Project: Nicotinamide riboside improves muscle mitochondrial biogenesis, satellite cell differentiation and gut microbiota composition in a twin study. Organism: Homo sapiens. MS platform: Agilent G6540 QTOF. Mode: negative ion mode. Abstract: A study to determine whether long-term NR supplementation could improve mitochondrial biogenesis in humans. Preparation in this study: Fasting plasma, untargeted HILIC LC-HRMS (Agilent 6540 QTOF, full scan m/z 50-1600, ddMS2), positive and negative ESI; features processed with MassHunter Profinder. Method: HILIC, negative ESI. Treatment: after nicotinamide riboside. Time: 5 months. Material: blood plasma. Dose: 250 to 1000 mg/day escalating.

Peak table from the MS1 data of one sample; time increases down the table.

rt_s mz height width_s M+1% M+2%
39 589.000 1.1e3 9 - -
39 659.002 1.0e3 4 - -
39 897.005 8.1e2 8 - -
40 545.000 1.3e3 13 - -
40 322.997 1.2e3 14 - -
40 657.007 1.1e3 4 - -
40 729.012 1.1e3 13 - -
40 849.000 8.2e2 15 - -
40 632.998 1.2e3 8 - -
40 360.995 1.2e3 16 - -
40 354.998 1.2e3 10 - -
40 316.993 1.2e3 5 - -
40 729.002 1.0e3 24 - -
40 257.002 1.0e3 12 - -
40 733.006 1.0e3 13 - -
40 250.992 9.8e2 9 - -
40 877.009 9.8e2 22 - -
40 827.006 9.3e2 33 - -
40 266.993 8.8e2 4 - -
41 621.000 1.2e3 20 - -
41 254.989 1.1e3 15 - -
41 364.998 1.0e3 15 - -
41 224.996 8.7e2 12 - -
41 176.998 8.5e2 17 - -
41 831.001 8.3e2 7 - -
41 216.993 8.2e2 2 - -
41 445.000 1.2e3 12 - -
41 538.997 1.1e3 23 - -
41 742.537 1.0e3 4 - -
41 656.999 1.0e3 7 - -
41 699.007 9.4e2 4 - -
41 642.994 9.4e2 6 - -
41 779.000 9.0e2 13 - -
42 405.000 1.3e3 15 - -
42 567.003 1.3e3 9 - -
42 727.013 1.0e3 4 - -
42 304.995 9.7e2 8 - -
42 839.005 8.4e2 23 - -
43 478.996 1.2e3 21 - -
43 399.001 1.2e3 8 - -
43 291.000 1.2e3 9 - -
43 659.005 1.0e3 16 - -
43 412.998 9.9e2 21 - -
43 750.537 9.7e2 4 - -
43 236.990 8.6e2 4 - -
43 204.990 8.4e2 7 - -
43 909.010 8.2e2 39 - -
43 792.997 8.1e2 9 - -
43 867.004 8.1e2 17 - -
43 462.997 1.3e3 20 - -
43 420.994 1.3e3 8 - -
43 717.002 1.0e3 23 - -
43 835.010 9.0e2 8 - -
43 855.010 8.5e2 22 - -
44 709.008 1.2e3 4 - -
44 681.001 1.1e3 18 - -
44 833.010 8.7e2 19 - -
44 288.994 8.5e2 3 - -
44 332.999 1.3e3 16 - -
44 338.993 1.1e3 8 - -
44 634.997 1.0e3 15 - -
44 775.007 1.0e3 37 - -
44 787.004 1.0e3 13 - -
44 791.007 9.5e2 21 - -
44 845.007 9.0e2 34 - -
44 446.993 9.0e2 4 - -
45 396.995 1.3e3 9 - -
45 589.001 9.8e2 9 - -
45 872.561 9.3e2 10 - -
45 859.006 8.4e2 18 - -
46 388.996 1.3e3 10 - -
46 178.880 1.3e3 5 - -
46 448.995 1.1e3 20 - -
46 542.995 1.1e3 7 - -
46 637.009 1.0e3 7 - -
46 632.996 1.2e3 25 - -
46 442.993 9.8e2 7 - -
46 891.005 8.4e2 27 - -
47 792.532 1.1e3 10 - -
47 256.985 1.1e3 11 - -
47 444.995 1.0e3 8 - -
47 712.993 9.7e2 7 - -
48 422.996 1.1e3 5 - -
48 534.992 1.0e3 12 - -
48 885.008 9.5e2 28 - -
48 919.006 8.0e2 10 - -
48 588.994 9.0e2 10 - -
48 724.998 8.2e2 5 - -
49 870.547 1.3e3 12 - -
49 312.988 9.9e2 4 - -
49 577.003 9.0e2 8 - -
49 781.010 8.8e2 6 - -
49 987.016 8.1e2 6 - -
49 404.993 1.1e3 6 - -
49 420.999 1.0e3 6 - -
49 348.996 9.3e2 14 - -
49 651.002 8.9e2 5 - -
49 707.001 8.9e2 8 - -
49 572.991 8.7e2 6 - -
49 608.993 8.5e2 4 - -
50 719.011 9.5e2 10 - -
50 442.999 9.2e2 4 - -
50 398.994 8.9e2 9 - -
50 783.004 8.8e2 14 - -
51 268.989 1.2e3 7 - -
51 725.006 8.8e2 4 - -
51 274.993 1.1e3 10 - -
51 881.013 8.4e2 11 - -
52 855.656 1.0e3 5 - -
52 648.997 8.8e2 6 - -
52 246.984 8.6e2 9 - -
52 360.993 8.5e2 7 - -
52 352.990 1.1e3 7 - -
52 378.993 8.1e2 7 - -
53 262.993 9.9e2 4 - -
53 336.998 9.4e2 7 - -
53 777.005 8.7e2 14 - -
53 266.991 8.4e2 12 - -
54 636.999 1.3e3 24 - -
54 660.997 1.0e3 11 - -
54 165.042 9.3e2 5 - -
54 318.985 1.3e3 8 - -
54 404.993 1.1e3 7 - -
54 452.999 1.1e3 4 - -
54 619.005 1.1e3 12 - -
54 589.000 1.1e3 22 - -
54 563.004 1.0e3 4 - -
54 378.999 9.8e2 9 - -
54 482.995 9.7e2 9 - -
54 316.991 9.5e2 4 - -
54 436.999 9.5e2 4 - -
54 607.004 8.4e2 9 - -
55 689.006 1.2e3 19 - -
55 765.010 1.1e3 20 - -
55 420.995 1.1e3 5 - -
55 571.001 1.1e3 24 - -
55 486.993 1.1e3 5 - -
55 280.989 9.1e2 12 - -
56 773.579 1.2e3 4 - -
56 336.988 1.1e3 5 - -
56 599.004 1.0e3 7 - -
56 753.004 1.0e3 24 - -
56 666.997 9.0e2 9 - -
56 699.006 8.6e2 7 - -
56 633.011 8.1e2 5 - -
57 513.005 1.1e3 4 - -
57 445.000 1.0e3 6 - -
57 439.000 1.0e3 4 - -
57 745.011 8.7e2 9 - -
57 821.004 8.3e2 21 - -
58 739.004 1.1e3 18 - -
58 790.571 1.1e3 2 - -
58 725.011 1.0e3 24 - -
58 649.005 8.3e2 5 - -
59 61.988 1.2e3 7 - -
59 462.993 9.0e2 4 - -
59 651.003 8.8e2 4 - -
60 476.991 1.2e3 8 - -
60 715.003 1.0e3 29 - -
61 360.997 1.1e3 14 - -
61 668.998 1.1e3 9 - -
61 256.990 1.1e3 19 - -
62 412.996 1.3e3 17 - -
62 514.998 1.3e3 36 - -
62 304.990 1.3e3 13 - -
62 547.003 1.3e3 7 - -
62 312.993 1.2e3 9 - -
62 224.996 1.2e3 9 - -
62 496.999 1.2e3 37 - -
62 212.979 1.2e3 7 - -
62 474.996 1.2e3 18 - -
62 648.996 1.2e3 6 - -
62 482.997 1.2e3 18 - -
62 320.993 1.2e3 5 - -
62 446.997 1.2e3 13 - -
62 236.993 1.2e3 4 - -
62 675.001 1.2e3 37 - -
62 741.003 1.2e3 38 - -
62 761.004 1.2e3 15 - -
62 354.992 1.1e3 19 - -
62 709.003 1.1e3 64 - -
62 380.992 1.1e3 8 - -
62 611.004 1.1e3 11 - -
62 556.996 1.1e3 38 - -
62 983.004 1.1e3 7 - -
62 639.000 1.0e3 48 - -
62 513.000 1.0e3 15 - -
62 608.996 1.0e3 18 - -
62 208.985 1.0e3 7 - -
62 697.005 1.0e3 27 - -
62 735.008 1.0e3 16 - -
62 799.005 1.0e3 25 - -
62 685.002 9.9e2 53 - -
62 168.990 9.8e2 8 - -
62 280.985 9.6e2 6 - -
62 853.013 9.4e2 13 - -
62 973.012 9.1e2 25 - -
62 785.000 9.0e2 7 - -
62 865.009 8.8e2 29 - -
62 841.007 8.7e2 27 - -
62 809.009 8.6e2 15 - -
62 861.009 8.6e2 9 - -
62 903.002 8.6e2 5 - -
62 588.007 8.6e2 8 - -
62 707.003 8.2e2 18 - -
62 190.995 8.2e2 10 - -
62 921.010 8.1e2 51 - -
62 919.002 8.1e2 10 - -
62 559.000 1.3e3 20 - -
62 695.004 1.3e3 40 - -
62 660.999 1.3e3 18 - -
62 535.000 1.3e3 21 - -
62 332.995 1.3e3 12 - -
62 288.993 1.3e3 7 - -
62 424.996 1.3e3 16 - -
62 657.001 1.2e3 5 - -
62 405.001 1.2e3 7 - -
62 704.998 1.2e3 38 - -
62 410.994 1.2e3 28 - -
62 771.001 1.2e3 10 - -
62 282.998 1.2e3 7 - -
62 266.989 1.2e3 7 - -
62 655.000 1.2e3 33 - -
62 564.999 1.2e3 60 - -
62 338.998 1.2e3 7 - -
62 581.004 1.2e3 16 - -
62 414.998 1.2e3 49 - -
62 526.994 1.2e3 9 - -
62 370.993 1.1e3 12 - -
62 579.003 1.1e3 10 - -
62 663.002 1.1e3 33 - -
62 508.996 1.1e3 34 - -
62 731.004 1.1e3 31 - -
62 711.003 1.1e3 32 - -
62 755.006 1.1e3 10 - -
62 757.003 1.1e3 35 - -
62 262.994 1.1e3 13 - -
62 316.999 1.1e3 7 - -
62 679.005 1.1e3 24 - -
62 293.177 1.1e3 4 - -
62 298.996 1.0e3 50 - -
62 815.001 1.0e3 25 - -
62 625.003 1.0e3 12 - -
62 701.001 1.0e3 21 - -
62 575.000 1.0e3 47 - -
62 681.000 1.0e3 12 - -
62 769.001 1.0e3 18 - -
62 671.003 9.9e2 13 - -
62 360.990 9.9e2 4 - -
62 723.003 9.8e2 50 - -
62 270.983 9.7e2 5 - -
62 634.999 9.7e2 16 - -
62 763.009 9.6e2 31 - -
62 801.004 9.4e2 34 - -
62 782.999 9.3e2 7 - -
62 200.998 9.3e2 10 - -
62 767.003 9.1e2 33 - -
62 773.006 9.1e2 31 - -
62 134.866 9.1e2 6 - -
62 797.008 8.9e2 53 - -
62 176.999 8.8e2 7 - -
62 927.017 8.7e2 3 - -
62 925.014 8.5e2 7 - -
62 933.010 8.5e2 25 - -
62 132.868 8.4e2 5 - -
62 278.991 8.3e2 9 - -
62 702.994 8.1e2 23 - -
63 598.999 1.3e3 15 - -
63 538.993 1.3e3 12 - -
63 550.994 1.3e3 8 38 -
63 526.999 1.2e3 13 - -
63 366.997 1.2e3 31 - -
63 733.006 1.2e3 26 - -
63 640.997 1.2e3 20 - -
63 431.003 1.2e3 6 - -
63 737.004 1.1e3 6 - -
63 783.009 1.1e3 6 - -
63 771.009 1.1e3 19 - -
63 250.993 1.1e3 18 - -
63 795.003 1.1e3 46 - -
63 793.007 1.0e3 13 - -
63 659.002 1.0e3 8 - -
63 859.008 9.3e2 17 - -
63 242.990 9.2e2 15 - -
63 155.874 9.1e2 2 - -
63 266.993 8.9e2 10 - -
63 823.010 8.9e2 29 - -
63 686.992 8.7e2 9 - -
63 362.993 1.2e3 9 - -
63 392.992 1.1e3 26 - -
63 673.000 1.1e3 27 - -
63 667.005 1.0e3 14 - -
63 578.997 9.8e2 5 - -
63 257.001 8.9e2 9 - -
63 240.992 8.4e2 7 - -
63 699.000 8.3e2 2 - -
64 423.000 1.3e3 11 - -
64 338.990 1.0e3 4 - -
65 486.995 9.0e2 7 - -
65 328.989 8.9e2 10 - -
65 683.002 1.1e3 34 - -
65 404.995 1.0e3 10 - -
65 410.989 9.5e2 5 - -
65 745.003 9.4e2 77 - -
65 778.995 9.1e2 7 - -
66 318.988 1.2e3 21 - -
66 829.010 8.4e2 11 - -
66 787.000 1.0e3 29 - -
66 653.009 9.1e2 2 - -
66 802.998 8.6e2 18 - -
67 719.003 1.1e3 24 - -
67 498.995 1.0e3 5 - -
67 650.998 9.8e2 21 - -
67 648.999 9.4e2 59 - -
67 250.996 8.7e2 6 - -
68 440.992 1.2e3 7 - -
68 570.995 1.1e3 15 - -
68 534.993 1.0e3 7 - -
68 420.991 9.5e2 4 - -
68 743.001 9.5e2 11 - -
68 256.985 9.1e2 7 - -
68 721.002 8.6e2 33 - -
68 829.002 8.5e2 6 - -
68 370.994 8.4e2 8 - -
68 352.996 1.0e3 12 - -
70 338.998 9.6e2 7 - -
70 402.997 9.5e2 8 - -
70 442.999 8.5e2 13 - -
70 524.336 8.5e2 4 - -
70 675.005 8.2e2 9 - -
70 822.998 9.4e2 10 - -
71 517.003 8.3e2 6 - -
71 785.007 8.0e2 10 - -
71 384.996 1.1e3 20 - -
71 688.998 9.1e2 15 - -
71 322.993 8.6e2 2 - -
72 789.014 8.5e2 9 - -
72 862.996 8.3e2 4 - -
72 524.994 8.2e2 10 - -
73 314.993 1.2e3 3 - -
73 512.995 1.0e3 7 - -
73 520.996 1.0e3 6 - -
73 365.002 8.4e2 7 - -
73 547.000 1.1e3 29 - -
73 342.993 1.1e3 6 - -
74 735.001 9.5e2 12 - -
74 488.997 9.4e2 13 - -
74 507.005 8.9e2 9 - -
74 629.006 8.6e2 13 - -
75 386.991 1.1e3 17 - -
75 283.001 8.6e2 15 - -
75 545.006 8.3e2 4 - -
76 558.334 1.1e3 3 - -
76 633.000 1.0e3 57 - -
76 665.001 1.0e3 26 - -
76 851.007 9.1e2 25 - -
76 1091.723 1.2e3 2 - -
76 456.994 1.2e3 43 - -
76 354.997 9.5e2 8 - -
76 250.995 9.0e2 18 - -
77 370.998 1.2e3 9 - -
77 470.999 1.1e3 7 - -
77 498.994 1.0e3 9 - -
77 616.993 9.2e2 6 - -
77 696.998 8.3e2 8 - -
77 677.003 1.1e3 39 - -
77 444.994 1.1e3 26 - -
77 620.996 1.0e3 10 - -
77 316.988 1.0e3 9 - -
77 389.001 1.0e3 12 - -
77 284.996 1.0e3 24 - -
77 556.314 1.0e3 3 - -
77 399.001 9.7e2 23 - -
77 362.999 9.1e2 4 - -
77 240.988 8.5e2 4 - -
78 434.996 1.2e3 21 - -
78 478.994 1.2e3 6 - -
78 392.994 1.1e3 24 - -
78 530.992 9.6e2 10 - -
78 542.999 9.1e2 17 - -
78 697.008 8.9e2 7 - -
78 292.990 8.4e2 5 - -
79 482.995 1.2e3 8 - -
79 805.003 1.0e3 10 - -
79 670.997 1.0e3 21 - -
79 312.994 9.3e2 26 - -
79 380.996 8.9e2 17 - -
79 815.012 8.7e2 7 - -
79 609.000 1.0e3 27 - -
80 382.997 1.1e3 9 - -
80 368.995 1.0e3 4 - -
80 504.310 9.0e2 3 - -
80 589.004 9.0e2 4 - -
80 476.990 8.7e2 7 - -
80 739.008 8.5e2 7 - -
80 663.012 8.3e2 6 68 -
80 428.993 8.2e2 7 - -
80 534.992 8.1e2 5 - -
81 373.003 1.0e3 9 - -
81 623.001 1.0e3 39 - -
